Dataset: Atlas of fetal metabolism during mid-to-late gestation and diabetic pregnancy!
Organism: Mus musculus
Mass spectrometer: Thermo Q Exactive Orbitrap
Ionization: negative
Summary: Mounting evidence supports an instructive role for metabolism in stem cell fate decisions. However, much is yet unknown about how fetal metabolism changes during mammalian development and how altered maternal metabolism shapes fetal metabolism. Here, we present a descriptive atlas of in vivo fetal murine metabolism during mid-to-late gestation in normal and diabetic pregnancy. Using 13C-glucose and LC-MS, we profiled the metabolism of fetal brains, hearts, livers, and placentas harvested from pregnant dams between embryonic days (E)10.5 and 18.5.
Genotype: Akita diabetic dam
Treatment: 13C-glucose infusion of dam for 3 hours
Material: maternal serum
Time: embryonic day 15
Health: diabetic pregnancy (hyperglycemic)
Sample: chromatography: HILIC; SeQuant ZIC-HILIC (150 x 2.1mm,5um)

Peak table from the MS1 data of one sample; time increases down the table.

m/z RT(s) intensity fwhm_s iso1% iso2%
243.979 1344 4.1e4 341 - -
255.917 1344 3.1e4 83 - -
109.039 1344 3.0e4 76 - -
370.892 1344 2.3e4 62 - -
173.969 1344 2.3e4 97 - -
256.915 1344 2.2e4 86 - -
354.902 1344 2.0e4 99 - -
103.997 1344 1.7e4 328 - -
526.846 1344 1.6e4 89 - -
183.027 1347 9.6e4 41 - -
332.895 1347 8.2e4 95 18 -
336.866 1347 7.1e4 96 - -
294.910 1347 6.4e4 72 - -
251.946 1347 4.5e4 92 - -
315.884 1347 2.7e4 99 - -
430.871 1347 1.3e4 92 - -
136.960 1347 1.3e4 96 - -
276.900 1351 3.3e4 76 - -
288.069 1351 1.7e4 93 - -
630.776 1351 1.2e4 61 - -
438.859 1351 1.2e4 82 - -
355.877 1354 2.1e4 82 - -
112.934 1354 1.9e4 96 - -
460.841 1354 1.6e4 75 - -
106.039 1358 4.3e4 30 - -
334.894 1358 4.1e4 30 - -
272.921 1358 2.8e4 30 - -
125.034 1358 2.2e4 86 - -
83.024 1358 2.2e4 45 - -
136.050 1358 2.0e4 107 - -
121.039 1358 1.9e4 252 - -
113.034 1358 1.5e4 222 - -
123.055 1358 1.3e4 174 - -
228.931 1361 2.3e5 61 - -
182.896 1361 1.1e5 78 - -
182.987 1361 1.1e5 27 - -
162.959 1361 7.2e4 55 - -
312.010 1361 7.0e4 64 - -
294.902 1361 6.9e4 37 - -
290.028 1361 6.7e4 84 - -
